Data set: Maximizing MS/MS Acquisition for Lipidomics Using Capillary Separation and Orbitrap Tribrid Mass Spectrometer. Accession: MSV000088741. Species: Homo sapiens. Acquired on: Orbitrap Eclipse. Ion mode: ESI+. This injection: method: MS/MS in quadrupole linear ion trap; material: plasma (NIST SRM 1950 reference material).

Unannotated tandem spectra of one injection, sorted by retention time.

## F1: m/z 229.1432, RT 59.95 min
|m/z (Th)|height [%]|
|:---|:---|
|54.936|13|
|69.042|26|
|70.013|10|
|86.075|12|
|89.068|22|
|93.036|11|
|95.098|11|
|100.090|100|
|101.057|69|
|108.991|17|
|113.980|8|
|115.151|16|
|141.106|11|
|148.002|16|
|183.945|15|
|195.212|11|
|201.956|42|
|212.098|25|

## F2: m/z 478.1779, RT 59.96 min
|m/z (Th)|height [%]|
|:---|:---|
|91.049|27|
|149.045|44|
|167.030|37|
|168.972|26|
|221.051|48|
|222.137|23|
|223.064|53|
|224.945|58|
|226.053|24|
|227.027|56|
|238.991|79|
|240.136|36|
|241.011|77|
|295.148|26|
|297.004|70|
|299.073|39|
|300.985|77|
|371.141|100|

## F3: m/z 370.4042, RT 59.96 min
|m/z (Th)|height [%]|
|:---|:---|
|71.026|7|
|72.977|6|
|85.074|7|
|91.080|8|
|109.006|5|
|149.015|70|
|150.006|59|
|167.032|70|
|168.020|49|
|225.108|5|
|226.002|5|
|227.066|5|
|281.870|18|
|283.937|6|
|298.835|16|
|299.221|17|
|300.112|100|
|328.081|27|

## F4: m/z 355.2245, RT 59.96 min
|m/z (Th)|height [%]|
|:---|:---|
|56.982|5|
|73.079|72|
|75.011|5|
|87.051|2|
|90.950|66|
|109.084|2|
|199.085|2|
|239.044|2|
|268.709|4|
|269.094|13|
|284.984|100|
|287.097|2|
|298.903|2|
|337.195|3|
|338.996|3|

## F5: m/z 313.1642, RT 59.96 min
|m/z (Th)|height [%]|
|:---|:---|
|56.932|3|
|69.060|2|
|79.055|3|
|81.014|37|
|91.074|100|
|92.091|67|
|98.984|8|
|148.997|45|
|149.931|37|
|153.011|3|
|225.102|71|
|226.041|5|

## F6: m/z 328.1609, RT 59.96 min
|m/z (Th)|height [%]|
|:---|:---|
|56.927|2|
|70.981|2|
|98.965|100|
|138.926|2|
|174.951|12|
|177.018|4|
|187.148|2|
|217.203|2|
|221.064|3|
|221.903|5|
|224.890|3|
|226.097|3|
|239.141|7|
|240.069|12|
|268.928|3|
|310.962|2|

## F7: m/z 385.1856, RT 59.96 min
|m/z (Th)|height [%]|
|:---|:---|
|72.970|22|
|91.000|27|
|98.997|18|
|149.015|26|
|149.869|18|
|166.935|20|
|218.895|27|
|221.147|25|
|222.089|50|
|224.988|99|
|226.098|100|
|239.115|26|
|240.068|63|
|245.025|42|
|263.064|27|
|282.055|18|
|296.094|20|
|300.105|30|

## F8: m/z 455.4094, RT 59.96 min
|m/z (Th)|height [%]|
|:---|:---|
|86.034|22|
|96.067|33|
|149.120|44|
|181.903|22|
|197.229|26|
|231.175|100|
|255.185|33|
|273.922|41|
|275.082|21|
|317.140|23|
|325.218|19|
|336.696|42|
|371.142|25|
|404.803|31|
|414.477|28|
|420.435|21|
|426.268|21|
|437.020|33|

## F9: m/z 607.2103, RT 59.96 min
|m/z (Th)|height [%]|
|:---|:---|
|91.001|18|
|148.914|48|
|166.984|43|
|220.915|58|
|221.246|39|
|222.152|23|
|225.079|67|
|226.011|51|
|239.019|100|
|239.979|78|
|296.059|38|
|300.202|34|
|323.827|23|
|366.841|20|
|463.887|18|
|536.971|20|
|567.047|19|
|573.012|22|

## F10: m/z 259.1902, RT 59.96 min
|m/z (Th)|height [%]|
|:---|:---|
|55.020|40|
|107.021|6|
|111.107|13|
|112.049|6|
|113.080|100|
|119.137|11|
|128.971|6|
|153.936|6|
|158.996|9|
|159.904|8|
|175.955|15|
|183.024|7|
|199.851|6|
|206.818|10|
|218.036|9|
|218.909|5|
|225.126|8|
|233.252|5|

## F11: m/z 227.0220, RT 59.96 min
|m/z (Th)|height [%]|
|:---|:---|
|54.904|13|
|56.970|5|
|66.929|4|
|69.055|29|
|73.038|7|
|83.007|5|
|88.118|11|
|95.015|6|
|97.077|3|
|100.044|100|
|100.991|4|
|108.046|37|
|109.063|5|
|110.993|4|
|114.114|21|
|115.042|15|
|150.869|5|
|211.058|5|

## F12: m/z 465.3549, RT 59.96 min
|m/z (Th)|height [%]|
|:---|:---|
|54.993|16|
|90.972|31|
|149.078|21|
|171.139|29|
|215.122|14|
|226.022|18|
|265.134|17|
|336.153|15|
|343.932|31|
|345.962|14|
|351.185|14|
|360.858|63|
|361.744|77|
|362.087|100|
|362.859|21|
|369.210|19|
|430.094|19|
|432.144|71|

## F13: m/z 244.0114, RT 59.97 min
|m/z (Th)|height [%]|
|:---|:---|
|69.049|47|
|73.054|14|
|83.018|14|
|97.122|20|
|99.056|23|
|108.998|24|
|111.128|27|
|111.995|10|
|115.058|100|
|144.903|11|
|147.085|16|
|159.931|13|
|161.924|48|
|171.959|14|
|205.113|12|
|217.902|29|
|228.143|16|
|229.110|11|

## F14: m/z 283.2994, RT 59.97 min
|m/z (Th)|height [%]|
|:---|:---|
|57.025|2|
|88.093|37|
|142.061|100|

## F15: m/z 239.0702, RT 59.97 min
|m/z (Th)|height [%]|
|:---|:---|
|56.969|23|
|58.935|17|
|71.041|8|
|73.031|42|
|84.971|8|
|90.993|55|
|95.063|8|
|97.058|9|
|105.048|39|
|109.065|13|
|119.075|10|
|123.078|20|
|132.955|16|
|148.978|10|
|163.081|9|
|165.041|9|
|167.010|7|
|221.004|100|

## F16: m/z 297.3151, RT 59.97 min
|m/z (Th)|height [%]|
|:---|:---|
|54.977|31|
|56.940|38|
|69.037|17|
|71.057|15|
|73.026|28|
|81.031|14|
|83.022|13|
|90.976|25|
|92.974|7|
|97.131|8|
|121.130|7|
|153.047|7|
|224.968|40|
|226.067|21|
|226.969|100|
|228.995|13|
|281.001|10|
|283.128|20|

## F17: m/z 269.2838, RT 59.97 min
|m/z (Th)|height [%]|
|:---|:---|
|54.951|29|
|57.024|7|
|69.102|3|
|81.003|5|
|83.042|5|
|97.132|3|
|99.056|100|
|108.991|2|
|121.048|3|
|123.007|2|
|125.042|2|
|209.057|3|
|212.883|2|

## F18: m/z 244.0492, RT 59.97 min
|m/z (Th)|height [%]|
|:---|:---|
|54.908|89|
|58.013|4|
|72.978|28|
|83.057|100|
|84.990|14|
|111.956|10|
|123.143|6|
|129.998|5|
|132.018|5|
|140.961|4|
|141.984|5|
|157.910|9|
|159.939|43|
|180.192|6|
|187.993|10|
|215.974|21|
|226.053|11|
|233.885|6|

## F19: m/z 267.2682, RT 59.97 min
|m/z (Th)|height [%]|
|:---|:---|
|54.999|31|
|57.038|79|
|68.978|63|
|81.009|37|
|84.932|25|
|95.060|33|
|99.130|86|
|109.137|32|
|123.119|35|
|135.022|33|
|149.079|32|
|161.094|27|
|205.065|27|
|211.125|40|
|213.109|36|
|231.013|36|
|248.781|25|
|249.147|100|

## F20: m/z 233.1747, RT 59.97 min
|m/z (Th)|height [%]|
|:---|:---|
|56.987|93|
|58.926|69|
|68.953|82|
|94.993|100|
|105.008|90|
|107.004|36|
|133.001|81|
|135.095|41|
|144.966|56|
|150.946|35|
|158.868|60|
|162.926|39|
|168.126|39|
|173.157|34|
|187.063|72|
|189.155|34|
|191.016|50|
|215.194|88|

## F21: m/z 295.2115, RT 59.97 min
|m/z (Th)|height [%]|
|:---|:---|
|56.959|2|
|72.956|21|
|91.046|21|
|225.069|100|
|226.812|6|
|227.157|9|
|228.902|3|

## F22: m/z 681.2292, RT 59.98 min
|m/z (Th)|height [%]|
|:---|:---|
|108.037|42|
|130.164|21|
|135.909|21|
|148.905|51|
|167.011|31|
|225.098|74|
|226.995|17|
|238.848|78|
|239.190|86|
|282.993|17|
|299.073|100|
|302.010|28|
|313.124|20|
|368.877|22|
|449.257|24|
|499.977|18|
|590.997|25|
|604.250|21|

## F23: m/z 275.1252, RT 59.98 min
|m/z (Th)|height [%]|
|:---|:---|
|44.934|18|
|54.910|20|
|56.966|100|
|80.969|24|
|105.012|40|
|121.077|23|
|122.953|30|
|145.166|29|
|147.003|21|
|148.999|31|
|160.988|23|
|162.995|21|
|173.070|37|
|187.104|18|
|191.046|18|
|203.113|20|
|205.136|20|
|256.981|44|

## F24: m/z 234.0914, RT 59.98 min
|m/z (Th)|height [%]|
|:---|:---|
|56.947|6|
|69.084|3|
|71.083|9|
|83.038|16|
|88.901|9|
|99.078|9|
|101.054|12|
|111.027|46|
|112.978|3|
|117.104|3|
|128.953|6|
|144.929|3|
|147.046|5|
|155.093|57|
|173.027|63|
|174.075|4|
|199.007|8|
|217.127|100|

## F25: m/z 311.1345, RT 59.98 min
|m/z (Th)|height [%]|
|:---|:---|
|57.006|7|
|68.996|7|
|71.007|2|
|72.989|22|
|83.081|2|
|85.112|2|
|91.038|16|
|97.042|2|
|111.094|3|
|166.915|2|
|221.032|78|
|222.998|3|
|224.997|42|
|227.038|3|
|238.960|100|
|243.283|2|
|275.247|2|

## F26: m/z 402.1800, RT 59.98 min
|m/z (Th)|height [%]|
|:---|:---|
|90.954|12|
|99.015|100|
|99.985|49|
|128.977|15|
|149.019|29|
|166.950|20|
|171.110|34|
|185.100|20|
|220.973|25|
|222.095|35|
|225.035|83|
|225.985|86|
|239.040|37|
|240.010|65|
|295.094|21|
|296.076|70|
|299.989|23|
|314.172|13|

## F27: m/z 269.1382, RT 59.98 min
|m/z (Th)|height [%]|
|:---|:---|
|54.918|30|
|56.027|8|
|56.950|13|
|57.994|4|
|69.051|4|
|71.031|18|
|82.997|5|
|84.017|5|
|87.876|4|
|99.025|100|
|100.014|58|
|132.946|5|
|135.109|5|
|158.073|21|
|189.195|4|
|195.888|6|
|197.023|4|
|216.896|7|

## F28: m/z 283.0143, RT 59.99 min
|m/z (Th)|height [%]|
|:---|:---|
|54.936|11|
|88.057|38|
|142.024|100|

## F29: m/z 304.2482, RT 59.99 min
|m/z (Th)|height [%]|
|:---|:---|
|54.970|6|
|68.987|46|
|71.037|10|
|80.917|3|
|86.901|5|
|94.932|3|
|99.953|3|
|110.842|4|
|111.152|100|
|113.070|35|
|141.017|4|
|173.138|3|
|199.130|8|
|215.017|9|
|225.039|3|
|233.198|3|
|242.964|3|
|287.081|4|

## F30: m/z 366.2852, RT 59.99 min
|m/z (Th)|height [%]|
|:---|:---|
|56.998|100|
|59.008|32|
|74.033|17|
|83.092|16|
|87.946|26|
|101.067|75|
|115.081|19|
|138.111|25|
|157.036|22|
|159.046|13|
|193.024|17|
|204.020|16|
|230.089|11|
|258.974|12|
|284.167|15|
|289.068|11|
|324.054|11|
|342.997|12|

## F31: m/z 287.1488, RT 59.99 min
|m/z (Th)|height [%]|
|:---|:---|
|68.996|36|
|99.061|100|
|111.028|55|
|117.114|9|
|125.091|28|
|133.034|9|
|137.068|11|
|159.090|14|
|161.992|31|
|171.058|17|
|172.134|11|
|173.055|10|
|203.101|12|
|217.978|10|
|223.010|16|
|225.008|16|
|227.111|10|
|269.182|29|

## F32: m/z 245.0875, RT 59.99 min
|m/z (Th)|height [%]|
|:---|:---|
|54.896|18|
|56.915|18|
|83.052|16|
|84.088|20|
|99.013|26|
|99.990|11|
|114.062|13|
|115.040|11|
|144.973|52|
|160.936|41|
|162.950|100|
|178.986|16|
|189.085|14|
|204.022|67|
|217.044|31|
|219.070|21|
|222.050|59|
|227.264|14|

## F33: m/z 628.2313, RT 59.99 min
|m/z (Th)|height [%]|
|:---|:---|
|149.167|27|
|220.965|36|
|223.052|56|
|225.067|50|
|226.034|43|
|226.939|85|
|239.236|28|
|241.130|100|
|285.023|26|
|297.027|74|
|299.026|46|
|300.923|51|
|301.906|28|
|315.194|25|
|361.027|22|
|370.947|37|
|373.204|40|
|546.393|24|

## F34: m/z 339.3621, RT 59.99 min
|m/z (Th)|height [%]|
|:---|:---|
|57.030|100|
|68.941|19|
|70.963|80|
|83.076|52|
|90.933|20|
|96.929|26|
|111.102|26|
|125.101|48|
|127.152|26|
|137.140|17|
|147.031|17|
|165.173|20|
|171.155|17|
|239.164|18|
|241.295|19|
|257.088|17|
|302.968|35|
|320.975|52|

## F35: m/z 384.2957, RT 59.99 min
|m/z (Th)|height [%]|
|:---|:---|
|59.009|100|
|69.083|22|
|70.907|22|
|84.969|15|
|94.999|13|
|117.055|41|
|125.156|14|
|176.975|15|
|202.029|15|
|217.023|15|
|224.187|15|
|274.007|19|
|282.101|20|
|283.924|18|
|313.344|28|
|322.283|17|
|324.114|15|
|367.099|17|

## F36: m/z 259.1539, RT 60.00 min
|m/z (Th)|height [%]|
|:---|:---|
|56.993|35|
|95.076|47|
|101.086|77|
|104.964|31|
|109.142|29|
|111.076|34|
|120.999|38|
|128.902|100|
|145.106|35|
|146.997|47|
|149.178|36|
|158.962|57|
|166.937|40|
|175.213|56|
|185.020|53|
|213.024|33|
|215.038|29|
|241.150|44|

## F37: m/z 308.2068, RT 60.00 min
|m/z (Th)|height [%]|
|:---|:---|
|56.913|39|
|58.994|41|
|71.062|10|
|72.983|26|
|83.030|14|
|91.014|11|
|101.031|100|
|114.912|9|
|117.108|8|
|121.030|37|
|124.078|7|
|129.018|9|
|133.954|8|
|148.967|12|
|167.976|8|
|202.172|10|
|213.904|12|
|248.820|7|

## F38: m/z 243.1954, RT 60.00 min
|m/z (Th)|height [%]|
|:---|:---|
|54.947|100|
|56.961|58|
|80.990|38|
|95.052|41|
|98.982|31|
|102.032|49|
|110.972|26|
|113.132|92|
|119.030|28|
|123.098|32|
|127.028|34|
|142.106|27|
|145.095|32|
|155.141|28|
|158.954|40|
|182.984|28|
|199.018|38|
|219.986|27|

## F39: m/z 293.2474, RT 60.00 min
|m/z (Th)|height [%]|
|:---|:---|
|56.965|11|
|58.913|10|
|70.942|4|
|85.108|5|
|93.014|3|
|101.001|100|
|121.026|3|
|123.084|23|
|149.022|5|
|150.953|6|
|161.193|3|
|173.095|4|
|197.118|3|
|219.060|6|
|222.050|4|
|233.123|4|
|256.943|4|
|275.331|7|

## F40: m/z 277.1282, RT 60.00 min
|m/z (Th)|height [%]|
|:---|:---|
|56.913|30|
|95.037|11|
|131.149|11|
|133.057|23|
|136.965|10|
|146.996|10|
|156.969|67|
|159.118|35|
|171.063|13|
|175.164|12|
|176.920|11|
|179.119|16|
|183.038|27|
|201.210|15|
|217.099|13|
|221.080|27|
|235.240|100|
|259.178|11|

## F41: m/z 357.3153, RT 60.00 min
|m/z (Th)|height [%]|
|:---|:---|
|54.909|11|
|56.999|18|
|73.095|95|
|74.049|12|
|74.929|16|
|85.039|9|
|91.004|70|
|92.958|9|
|114.877|9|
|122.912|10|
|155.942|9|
|170.899|9|
|270.969|17|
|284.830|9|
|285.161|17|
|286.045|13|
|286.969|100|
|339.194|22|

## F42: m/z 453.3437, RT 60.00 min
|m/z (Th)|height [%]|
|:---|:---|
|81.073|21|
|124.917|13|
|148.850|13|
|209.983|46|
|228.089|17|
|231.030|23|
|241.991|14|
|308.978|48|
|311.702|16|
|326.273|25|
|330.253|14|
|336.072|20|
|361.348|19|
|367.936|16|
|389.941|14|
|391.873|14|
|399.167|20|
|435.395|100|

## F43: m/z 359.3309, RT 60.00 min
|m/z (Th)|height [%]|
|:---|:---|
|54.938|8|
|73.003|5|
|90.977|2|
|99.114|100|
|99.952|37|
|176.973|4|
|225.134|3|
|226.062|4|
|270.155|12|

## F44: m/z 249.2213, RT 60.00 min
|m/z (Th)|height [%]|
|:---|:---|
|56.932|42|
|58.964|24|
|109.066|13|
|118.030|37|
|118.988|15|
|122.922|11|
|133.126|15|
|135.078|11|
|136.999|11|
|149.100|7|
|156.865|8|
|158.872|8|
|160.147|15|
|161.029|71|
|193.224|100|
|202.884|11|
|213.105|10|
|231.077|14|

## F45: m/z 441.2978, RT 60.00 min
|m/z (Th)|height [%]|
|:---|:---|
|59.003|17|
|88.034|11|
|99.067|100|
|100.039|62|
|109.029|6|
|115.018|9|
|125.051|11|
|175.069|6|
|257.091|6|
|259.872|6|
|266.046|5|
|301.087|14|
|318.241|6|
|319.164|6|
|335.074|14|
|352.892|39|
|362.123|6|
|371.057|6|

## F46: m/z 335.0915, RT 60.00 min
|m/z (Th)|height [%]|
|:---|:---|
|56.995|22|
|85.093|22|
|91.087|11|
|108.885|10|
|121.114|75|
|125.052|16|
|148.912|100|
|179.231|10|
|189.151|10|
|211.113|12|
|222.003|14|
|229.220|15|
|239.050|14|
|241.083|80|
|266.897|10|
|304.105|14|
|317.047|54|
|318.078|13|

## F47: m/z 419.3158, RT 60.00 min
|m/z (Th)|height [%]|
|:---|:---|
|56.934|15|
|71.034|20|
|71.890|15|
|84.867|8|
|86.040|12|
|129.153|10|
|133.045|10|
|149.032|33|
|150.062|11|
|151.067|10|
|171.105|100|
|172.079|77|
|277.119|15|
|280.743|9|
|298.249|10|
|356.880|11|
|373.796|11|
|403.168|22|
